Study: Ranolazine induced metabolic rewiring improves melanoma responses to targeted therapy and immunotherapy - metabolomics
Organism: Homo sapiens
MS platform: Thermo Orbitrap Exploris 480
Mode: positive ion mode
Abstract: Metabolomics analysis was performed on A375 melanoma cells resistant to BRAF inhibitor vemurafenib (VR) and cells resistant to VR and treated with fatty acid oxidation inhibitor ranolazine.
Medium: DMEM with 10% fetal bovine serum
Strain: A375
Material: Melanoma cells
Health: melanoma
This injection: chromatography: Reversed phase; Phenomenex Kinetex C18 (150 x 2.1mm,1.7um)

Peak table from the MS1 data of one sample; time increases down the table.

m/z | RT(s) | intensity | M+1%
183.988 | 83 | 6.7e4 | -
99.531 | 83 | 1.9e5 | -
299.062 | 83 | 2.2e5 | -
173.030 | 84 | 6.5e4 | -
157.086 | 84 | 6.2e4 | -
107.020 | 84 | 5.9e4 | -
224.063 | 84 | 5.2e4 | -
87.081 | 84 | 2.8e5 | -
87.004 | 84 | 2.6e5 | -
88.023 | 84 | 4.6e4 | -
75.055 | 84 | 1.0e5 | -
132.121 | 84 | 8.2e4 | -
125.986 | 85 | 3.6e5 | -
265.253 | 85 | 6.9e4 | -
90.028 | 85 | 6.1e4 | -
171.102 | 85 | 5.8e4 | -
110.522 | 85 | 1.5e5 | -
139.982 | 85 | 7.8e4 | -
99.512 | 86 | 6.8e5 | -
120.081 | 86 | 3.0e5 | -
139.963 | 86 | 9.2e4 | -
93.034 | 86 | 7.0e4 | -
198.001 | 86 | 6.6e4 | -
99.034 | 86 | 4.9e4 | -
223.064 | 86 | 3.1e5 | -
83.038 | 86 | 9.2e4 | -
188.000 | 86 | 6.5e4 | -
239.237 | 86 | 5.6e4 | -
243.195 | 86 | 4.5e4 | -
207.985 | 86 | 8.5e4 | -
172.018 | 86 | 7.0e4 | -
371.101 | 87 | 7.6e4 | -
183.988 | 87 | 7.2e4 | -
369.352 | 87 | 7.1e4 | -
289.966 | 87 | 4.4e4 | -
132.004 | 87 | 7.4e4 | -
341.305 | 87 | 4.8e4 | -
167.090 | 87 | 2.3e5 | -
301.474 | 87 | 9.0e4 | -
135.081 | 87 | 8.7e4 | -
185.117 | 87 | 4.5e4 | -
129.066 | 87 | 1.0e5 | -
171.102 | 87 | 6.2e4 | -
88.023 | 88 | 6.5e4 | -
103.050 | 89 | 6.6e4 | -
183.988 | 89 | 7.1e4 | -
110.522 | 89 | 1.5e5 | -
162.998 | 89 | 1.1e5 | -
83.536 | 89 | 1.0e5 | -
171.101 | 89 | 6.6e4 | -
71.029 | 89 | 5.8e4 | -
111.530 | 89 | 4.5e4 | -
180.990 | 90 | 9.6e4 | -
113.029 | 90 | 5.2e4 | -
73.532 | 90 | 3.7e5 | -
142.961 | 90 | 5.0e4 | -
519.139 | 90 | 7.5e4 | -
103.039 | 90 | 7.4e4 | -
98.014 | 90 | 4.7e4 | -
130.008 | 91 | 2.3e5 | -
110.542 | 91 | 1.4e5 | -
183.101 | 91 | 7.2e4 | -
88.509 | 91 | 3.3e5 | -
237.221 | 91 | 7.1e4 | -
143.040 | 91 | 1.9e5 | -
267.232 | 91 | 6.0e4 | -
456.168 | 91 | 5.4e4 | -
88.023 | 91 | 5.2e4 | -
145.050 | 92 | 3.4e5 | -
91.028 | 92 | 1.4e5 | -
145.097 | 92 | 1.4e5 | -
87.092 | 92 | 1.2e5 | -
171.102 | 92 | 6.4e4 | -
77.999 | 92 | 3.0e5 | -
298.082 | 92 | 1.9e5 | -
176.013 | 92 | 1.4e5 | -
200.972 | 92 | 1.2e5 | -
185.117 | 92 | 5.0e4 | -
120.024 | 93 | 1.1e5 | -
183.988 | 93 | 7.4e4 | -
110.522 | 93 | 1.8e5 | -
227.409 | 93 | 9.4e4 | -
113.017 | 93 | 4.4e4 | -
90.009 | 93 | 3.6e5 | -
192.115 | 93 | 8.2e4 | -
99.512 | 94 | 7.1e5 | -
130.967 | 94 | 1.2e5 | -
159.969 | 94 | 3.4e5 | -
151.035 | 94 | 1.2e5 | -
148.019 | 94 | 9.1e4 | -
99.012 | 94 | 1.2e5 | -
92.522 | 94 | 5.7e4 | -
157.086 | 95 | 6.3e4 | -
98.014 | 95 | 4.5e4 | -
99.512 | 95 | 7.2e5 | -
299.079 | 95 | 1.4e5 | -
99.011 | 95 | 6.8e4 | -
129.055 | 95 | 4.9e4 | -
88.023 | 95 | 4.7e4 | -
208.131 | 95 | 4.8e4 | -
606.920 | 96 | 9.4e4 | -
285.298 | 96 | 6.9e4 | -
157.086 | 96 | 6.7e4 | -
148.977 | 96 | 6.7e4 | -
119.029 | 96 | 5.0e4 | -
110.522 | 96 | 1.3e5 | -
142.962 | 96 | 4.5e4 | -
83.086 | 97 | 7.3e4 | -
171.102 | 97 | 6.0e4 | -
170.985 | 97 | 5.4e4 | -
113.060 | 97 | 1.1e5 | -
185.117 | 97 | 4.7e4 | -
267.268 | 97 | 7.1e4 | -
185.154 | 97 | 6.9e4 | -
190.993 | 97 | 5.1e4 | -
171.101 | 98 | 6.5e4 | -
88.023 | 98 | 4.5e4 | -
99.512 | 98 | 6.7e5 | -
114.055 | 99 | 2.0e5 | -
110.522 | 99 | 1.7e5 | -
159.102 | 99 | 6.0e4 | -
171.101 | 99 | 6.7e4 | -
101.509 | 100 | 5.0e4 | -
156.966 | 100 | 6.4e4 | -
403.219 | 100 | 4.6e4 | -
126.055 | 100 | 4.9e4 | -
271.227 | 101 | 1.5e5 | -
124.039 | 101 | 9.4e4 | -
173.128 | 101 | 1.2e5 | -
217.191 | 101 | 4.7e4 | -
123.044 | 101 | 4.6e4 | -
115.039 | 101 | 9.5e4 | -
99.512 | 101 | 6.5e5 | -
176.972 | 101 | 1.3e5 | -
110.522 | 102 | 1.4e5 | -
143.034 | 102 | 8.0e4 | -
171.102 | 102 | 5.6e4 | -
102.128 | 102 | 1.0e5 | -
158.961 | 102 | 9.8e5 | 4
186.956 | 102 | 3.9e5 | -
308.091 | 102 | 5.3e4 | -
144.102 | 103 | 2.0e5 | -
76.039 | 103 | 6.7e5 | -
194.118 | 103 | 1.8e5 | -
157.122 | 103 | 9.0e4 | -
225.149 | 103 | 4.4e4 | -
210.113 | 103 | 7.2e4 | -
100.039 | 103 | 6.8e4 | -
237.123 | 104 | 4.5e4 | -
242.100 | 104 | 2.4e5 | -
173.078 | 104 | 2.4e5 | -
247.167 | 104 | 1.6e5 | -
151.097 | 104 | 8.4e4 | -
158.036 | 104 | 6.1e4 | -
189.123 | 104 | 5.7e4 | -
122.097 | 104 | 1.2e5 | -
178.123 | 104 | 9.2e4 | -
100.011 | 104 | 8.2e4 | -
184.058 | 105 | 1.2e5 | -
606.783 | 105 | 6.4e5 | -
606.532 | 105 | 5.1e5 | 73
808.708 | 105 | 1.9e5 | -
233.150 | 105 | 8.2e4 | -
411.021 | 105 | 5.2e4 | -
166.086 | 105 | 1.8e5 | -
340.465 | 105 | 6.6e4 | -
195.123 | 106 | 5.3e5 | -
203.139 | 106 | 1.5e5 | -
162.076 | 106 | 5.6e4 | -
217.105 | 106 | 8.1e5 | -
240.181 | 106 | 1.3e5 | -
231.084 | 106 | 1.1e5 | -
232.154 | 106 | 7.3e4 | -
113.029 | 106 | 4.9e4 | -
229.155 | 106 | 4.7e5 | 10
298.097 | 106 | 4.2e5 | -
253.118 | 106 | 1.7e5 | -
432.026 | 106 | 9.1e4 | -
176.074 | 106 | 4.4e5 | -
146.118 | 106 | 3.6e5 | -
223.108 | 106 | 3.0e5 | -
239.149 | 107 | 8.0e5 | -
261.131 | 107 | 4.7e5 | -
460.613 | 107 | 2.5e5 | -
237.123 | 107 | 2.3e5 | -
256.175 | 107 | 2.0e5 | -
348.070 | 107 | 1.9e5 | -
439.101 | 107 | 1.4e5 | -
295.165 | 107 | 1.3e5 | -
284.207 | 107 | 1.1e5 | -
786.165 | 107 | 9.2e4 | -
420.545 | 107 | 7.9e4 | -
395.236 | 107 | 7.2e4 | -
224.128 | 107 | 4.8e4 | -
231.170 | 107 | 7.4e5 | 11
417.927 | 107 | 3.7e5 | 60
388.916 | 107 | 2.3e5 | 89
275.110 | 107 | 1.6e5 | -
263.143 | 107 | 1.6e5 | -
217.155 | 107 | 1.6e5 | -
